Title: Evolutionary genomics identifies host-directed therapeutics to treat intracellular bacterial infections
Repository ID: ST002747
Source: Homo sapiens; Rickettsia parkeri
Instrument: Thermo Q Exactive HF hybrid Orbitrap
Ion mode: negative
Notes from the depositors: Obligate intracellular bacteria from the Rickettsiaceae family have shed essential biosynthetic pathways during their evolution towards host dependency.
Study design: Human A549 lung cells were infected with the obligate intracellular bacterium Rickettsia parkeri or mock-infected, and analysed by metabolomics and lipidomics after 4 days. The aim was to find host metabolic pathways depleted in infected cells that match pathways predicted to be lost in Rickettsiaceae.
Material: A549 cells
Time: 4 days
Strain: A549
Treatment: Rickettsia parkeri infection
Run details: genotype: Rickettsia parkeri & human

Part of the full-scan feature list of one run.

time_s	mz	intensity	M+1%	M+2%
120	241.8272	2.4e5	-	-
120	221.8746	1.3e5	-	-
121	215.8807	2.3e5	-	-
121	223.8722	9.2e4	-	-
121	168.8869	8.7e5	-	-
121	103.9199	3.7e5	-	-
121	201.0768	1.3e5	-	-
121	332.8952	1.0e5	-	-
121	90.9871	2.1e5	-	-
121	214.8197	1.3e5	-	-
123	242.8997	4.5e5	-	-
123	241.9703	2.5e5	-	-
123	401.8990	1.5e5	-	-
123	101.0608	1.4e5	-	-
123	214.9397	1.3e5	-	-
123	217.8774	9.9e4	-	-
123	182.0458	3.3e5	13	-
123	202.9289	1.3e5	-	-
123	307.8893	1.3e5	-	-
123	305.8923	1.2e5	-	-
124	91.0192	2.2e5	-	-
125	91.0050	1.6e5	-	-
126	233.1546	3.0e5	-	-
126	252.9162	9.7e4	-	-
126	231.9432	8.9e5	-	-
126	153.8685	3.3e5	-	-
126	110.9757	2.5e5	-	-
126	155.8655	2.2e5	-	-
126	228.8209	1.0e5	-	-
127	161.8845	1.2e5	-	-
127	248.8936	1.0e5	-	-
128	103.9200	4.4e5	-	-
128	253.8429	2.1e5	-	-
128	91.0072	9.5e4	-	-
128	284.8380	2.0e5	-	-
128	241.9134	1.7e5	-	-
128	214.8203	1.0e5	-	-
129	246.9273	1.6e5	-	-
129	148.9701	1.5e5	-	-
130	149.9127	1.9e5	-	-
130	244.8969	1.7e5	-	-
130	296.0722	1.7e5	-	-
130	159.8867	1.7e5	-	-
130	336.8791	2.3e5	-	-
130	241.8875	1.4e5	-	-
131	180.0335	2.5e5	-	-
132	304.0786	6.1e5	-	-
132	276.8677	4.8e5	-	-
132	62.9853	3.3e5	-	-
132	259.8775	1.4e5	-	-
132	303.8868	1.1e5	-	-
132	134.8946	6.2e5	-	-
132	265.9121	3.5e5	14	-
132	309.8601	3.2e5	-	-
132	60.4751	2.6e5	-	-
132	90.9879	2.4e5	-	-
132	136.8915	2.2e5	-	-
132	220.8345	1.7e5	-	-
132	278.8648	1.7e5	-	-
132	247.8534	1.2e5	-	-
132	287.0887	9.5e4	-	-
133	251.8459	1.0e6	-	-
133	240.9021	9.3e5	-	-
133	60.4761	1.9e5	-	-
133	176.8368	1.1e5	-	-
133	286.8967	1.1e5	-	-
133	129.0192	9.1e4	-	-
133	161.9135	6.8e5	-	-
133	162.9398	4.2e5	-	-
133	193.9106	1.3e5	-	-
133	265.0112	1.1e5	-	-
133	186.9056	9.4e4	-	-
135	241.8263	1.8e5	-	-
135	342.0764	1.3e5	-	-
135	226.8240	6.9e5	-	-
135	173.0454	1.3e5	-	-
136	213.8893	1.5e5	-	-
136	215.8860	9.9e4	-	-
136	114.0196	2.2e5	-	-
136	90.9885	1.9e5	-	-
136	241.8334	1.3e5	-	-
136	131.0349	3.9e5	-	-
137	87.0451	2.1e5	-	-
137	214.9377	1.0e5	-	-
139	198.8083	1.3e5	-	-
140	201.8020	5.3e5	-	-
140	191.8551	2.8e5	-	-
140	185.8656	1.8e5	-	-
140	255.9897	1.7e5	-	-
140	171.0121	1.0e6	9	-
140	87.0088	5.4e5	-	-
140	193.8155	2.7e5	-	-
140	144.0665	2.0e5	-	-
140	143.8650	1.8e5	-	-
141	90.9881	2.3e5	-	-
143	197.8897	9.7e4	-	-
143	255.8222	1.1e6	-	-
143	257.8192	1.0e6	-	-
144	119.9469	3.0e5	-	-
144	121.9440	1.1e5	-	-
144	253.8269	9.2e4	-	-
144	316.0584	2.6e5	-	-
145	185.0931	1.0e5	-	-
145	233.0767	2.1e5	-	-
145	180.8996	1.5e5	-	-
146	103.0401	6.1e5	-	-
146	129.0557	5.8e5	-	-
146	221.9028	2.2e5	-	-
147	267.0576	9.8e5	-	-
147	197.0931	5.3e5	-	-
147	158.0822	3.5e5	8	-
147	289.0396	2.9e5	13	33
147	92.9280	1.9e5	-	-
147	299.0682	1.1e5	-	-
147	269.0546	3.3e5	-	-
147	232.0180	1.1e5	-	-
147	153.1033	1.0e5	-	-
148	169.0176	1.0e5	-	-
148	128.0175	4.7e5	-	-
148	94.9251	1.5e5	-	-
148	223.9000	9.2e4	-	-
149	146.9385	4.6e5	-	-
149	129.0557	8.1e5	-	-
149	187.0611	3.8e5	8	-
149	172.0074	1.2e5	-	-
149	268.0605	1.7e5	-	-
150	91.0201	2.1e5	-	-
152	90.9873	2.3e5	-	-
152	112.9631	1.0e5	-	-
153	183.0335	2.1e5	-	-
153	134.0141	1.5e5	-	-
154	183.0747	1.5e5	-	-
154	94.9950	4.8e5	-	-
154	183.1292	2.9e5	10	-
155	183.0340	2.1e5	-	-
155	133.0120	3.8e5	-	-
155	183.1268	3.3e5	9	-
155	132.0156	1.7e5	-	-
156	131.0349	1.3e6	-	-
156	87.0087	2.6e5	-	-
156	342.0878	2.0e5	-	-
156	197.0567	1.3e5	-	-
156	126.9358	1.2e5	-	-
156	129.0557	1.1e6	-	-
156	202.1085	3.5e5	-	-
157	104.0208	7.4e5	-	-
157	183.0905	1.6e5	-	-
158	151.0226	6.8e5	-	-
158	87.0087	3.1e5	-	-
158	353.0490	8.8e5	23	-
158	132.0156	3.1e5	-	-
158	90.9876	2.4e5	-	-
158	124.9817	1.4e5	-	-
158	113.0244	1.2e5	-	-
158	112.9635	1.1e5	-	-
159	218.0662	2.1e5	-	-
159	183.1297	2.5e5	-	-
159	200.0558	2.5e5	-	-
160	104.0208	1.2e6	-	-
160	242.0470	2.1e5	-	-
161	132.0156	4.2e5	-	-
161	183.0667	1.0e5	-	-
162	140.9938	5.5e5	-	-
162	246.0613	1.1e5	-	-
162	139.9974	2.5e5	-	-
162	179.0143	2.3e5	-	-
162	168.0128	9.3e4	-	-
163	87.0452	2.9e5	-	-
163	147.0662	3.9e5	-	-
163	338.8948	1.8e5	-	-
163	182.0460	1.5e5	-	-
163	91.0070	9.2e4	-	-
164	150.0262	4.0e5	-	-
164	158.8466	1.6e5	-	-
165	279.0875	2.0e5	-	-
165	239.0208	1.1e5	-	-
165	319.9897	1.2e5	-	-
166	334.9012	5.6e5	-	-
166	190.0768	1.0e5	-	-
167	164.8360	7.8e5	-	-
167	336.8981	5.6e5	-	-
167	191.0732	4.1e5	-	-
167	229.0288	3.9e5	-	-
167	160.9354	2.6e5	-	-
167	160.0470	1.5e5	-	-
167	203.0576	1.5e5	-	-
167	301.9291	1.5e5	-	-
167	131.0135	1.4e5	-	-
167	249.0573	1.3e5	-	-
167	210.0361	1.2e5	-	-
167	304.0511	1.0e5	-	-
167	205.0503	9.4e5	-	-
167	204.0539	6.6e5	-	-
167	150.0262	4.6e5	-	-
167	280.0839	3.9e5	-	-
167	161.0432	3.4e5	-	-
167	87.0087	2.9e5	-	-
167	233.0453	2.0e5	-	-
167	299.9321	1.9e5	-	-
167	292.0680	1.1e5	-	-
169	176.0551	2.9e5	-	-
169	177.0768	2.7e5	-	-
169	140.9860	2.1e5	-	-
169	189.0383	1.3e5	-	-
169	232.0489	1.3e5	-	-
169	145.0313	2.0e5	-	-
169	183.0707	1.9e5	-	-
169	305.0478	1.2e5	-	-
169	206.0173	9.7e4	-	-
170	183.0384	4.1e5	-	-
170	87.0087	2.9e5	-	-
170	92.9957	2.3e5	-	-
170	157.0506	1.5e5	-	-
170	248.0610	1.4e5	-	-
170	217.0651	1.2e5	-	-
170	142.9907	1.9e5	-	-
170	132.0157	5.0e5	-	-
171	159.0083	5.1e5	-	-
171	262.0381	2.9e5	-	-
171	130.0171	1.8e5	-	-
171	155.0019	9.8e4	-	-
171	203.0212	6.7e5	-	-
171	127.0012	2.1e5	-	-
171	178.0180	1.8e5	-	-
172	151.0226	1.2e6	-	-
172	133.0120	9.7e5	-	-
172	218.0310	5.0e5	-	-
172	219.0274	3.7e5	-	-
172	90.9872	2.4e5	-	-
172	261.0418	1.8e5	-	-
172	116.9208	1.4e5	-	-
172	113.9889	1.4e5	-	-
172	202.0191	1.3e5	-	-
172	117.0000	1.2e5	-	-
172	358.1492	2.0e5	-	-
172	221.0261	1.4e5	-	-
173	141.9944	9.7e4	-	-
173	263.0344	1.7e5	-	-
173	184.0795	1.2e5	-	-
174	183.0351	8.0e5	-	-
174	158.0120	4.0e5	-	-
174	183.0667	2.0e5	-	-
174	89.0052	8.4e5	-	-
174	150.0262	5.7e5	-	-
174	248.0246	5.5e5	-	-
174	132.0156	4.7e5	-	-
174	176.0228	2.8e5	-	-
174	323.0772	2.4e5	-	-
174	61.0101	2.3e5	-	-
174	88.0088	2.3e5	-	-
174	219.0100	2.2e5	-	-
174	220.0297	1.4e5	-	-
174	223.0205	1.2e5	-	-
175	251.0697	5.5e5	-	-
175	296.0962	1.6e5	-	-
175	130.0171	1.4e5	-	-
175	157.0156	1.0e5	-	-
175	366.1657	9.8e4	-	-
175	416.1740	9.3e4	-	-
175	241.0410	5.3e5	-	-
175	217.0347	2.5e5	-	-
175	329.0131	2.5e5	-	-
175	131.0135	2.0e5	-	-
175	301.9816	1.8e5	-	-
176	289.1068	1.1e6	10	7
176	115.9206	1.1e6	-	-
176	271.0963	7.3e5	12	-
176	389.1541	5.8e5	-	-
176	288.1105	5.5e5	-	-
176	226.0929	4.5e5	12	42
176	184.0798	2.2e5	-	-
176	349.0736	1.5e5	-	-
176	297.0752	1.0e5	-	-
176	467.0968	1.0e5	-	-
176	252.0016	9.1e4	-	-
176	343.9240	1.3e6	11	94
176	249.0210	5.5e5	-	-
176	347.9180	4.4e5	-	-
176	145.0505	4.4e5	-	-
176	270.0999	3.9e5	-	-
176	177.0190	3.8e5	-	-
176	134.0142	3.6e5	-	-
176	415.1707	3.6e5	-	-
176	87.0087	3.3e5	-	-
176	236.0784	2.7e5	-	-
176	209.0786	2.6e5	-	-
176	90.9879	2.3e5	-	-
176	297.0924	2.3e5	-	-
176	247.0283	2.0e5	-	-
176	116.0352	2.0e5	-	-
176	268.0604	1.5e5	-	-
176	203.0154	1.5e5	-	-
176	283.0075	1.2e5	-	-
176	246.0780	1.2e5	-	-
176	310.9522	1.1e5	-	-
176	132.9234	1.1e5	-	-
176	175.0205	9.4e4	-	-
176	250.9949	9.4e4	-	-
176	103.0245	2.4e5	-	-
176	308.9549	1.9e5	-	-
176	112.9639	1.1e5	-	-
177	390.1574	1.2e5	-	-
177	187.0611	1.0e5	-	-
177	318.9836	1.1e5	-	-
178	150.0262	5.8e5	-	-
178	132.0156	4.8e5	-	-
178	113.0084	1.0e5	-	-
178	80.9652	1.0e5	-	-
178	183.0897	4.7e5	-	-
178	185.0889	1.5e5	-	-
179	90.9883	2.1e5	-	-
179	243.0379	1.6e5	-	-
179	183.0341	6.0e5	-	-
179	183.0743	3.9e5	-	-
179	183.7824	9.7e4	-	-
179	182.3858	9.7e4	-	-
180	135.9874	1.3e5	-	-
180	218.0137	1.1e5	-	-
181	184.0800	1.3e5	-	-
181	183.0747	2.9e5	-	-
181	173.9261	1.5e5	-	-
181	358.1130	1.5e5	-	-
181	127.0400	1.0e5	-	-
183	87.0087	2.4e5	-	-
183	140.9860	1.5e5	-	-
185	246.0255	9.4e4	-	-
185	124.9817	1.5e5	-	-
185	229.8820	9.7e4	-	-
187	338.8585	1.2e5	-	-
187	115.0400	3.8e5	-	-
188	90.9873	2.1e5	-	-
188	138.9875	1.1e5	-	-
188	91.0200	2.2e5	-	-
190	336.8617	3.4e5	-	-
191	299.8958	1.2e5	-	-
191	289.0396	1.3e5	-	-
191	200.0194	1.1e5	-	-
191	135.0106	1.2e6	-	-
191	334.8648	4.1e5	7	-
193	115.9207	1.0e6	-	-
193	152.0022	6.6e5	-	-
193	90.9877	2.3e5	-	-
193	140.9860	2.0e5	-	-
193	207.8367	1.4e5	-	-
195	242.0104	1.3e5	-	-
196	143.0349	1.6e5	-	-
196	174.9641	1.5e5	-	-
196	231.9816	1.3e5	-	-
196	94.9251	1.7e5	-	-
196	180.8996	1.5e5	-	-
196	129.0191	1.0e5	-	-
196	101.9337	9.6e4	-	-
196	221.8518	9.2e4	-	-
197	205.8396	1.7e5	-	-
197	130.0331	1.2e5	-	-
197	102.9568	1.2e5	-	-
197	128.9595	9.8e4	-	-
200	188.0928	4.9e5	9	-
200	301.8261	1.0e5	-	-
200	299.8292	9.4e4	-	-
200	322.0771	1.4e5	-	-
201	437.2142	9.8e5	-	-
201	244.0998	7.1e5	11	8
201	276.0620	4.9e5	11	-
201	332.0964	3.8e5	-	-
201	378.9451	3.6e5	-	-
201	286.0909	3.0e5	13	-
201	380.9420	2.8e5	13	-
201	343.9762	2.4e5	17	63
201	243.1033	2.1e5	-	-
201	146.0821	2.0e5	-	-
201	303.0810	1.7e5	-	-
201	393.1339	1.5e5	-	-
201	288.1066	1.1e5	-	-
201	342.9684	9.5e4	-	-
201	145.9235	9.3e4	-	-
202	318.0283	1.4e5	-	-
202	445.2000	1.1e5	-	-
202	438.2177	1.8e5	-	-
203	281.0991	7.8e5	-	-
203	256.0772	6.3e5	11	-
203	91.0202	1.9e5	-	-
203	459.1964	1.5e5	-	-
203	132.0156	1.4e5	-	-
203	133.0120	2.4e5	-	-
203	278.0591	1.7e5	-	-
203	307.9994	1.1e5	-	-
204	144.9234	7.9e5	-	-
204	116.0353	3.6e5	-	-
204	245.0601	2.5e5	-	-
204	140.9860	1.8e5	-	-
205	91.0065	9.6e4	-	-
206	100.0040	1.2e5	-	-
207	203.0346	5.4e5	16	29
207	171.9469	3.4e5	-	-
207	330.1173	1.1e5	-	-
207	133.0313	7.1e5	-	-
207	202.0381	3.9e5	-	-
207	177.0381	1.9e5	-	-
207	132.0349	1.8e5	-	-
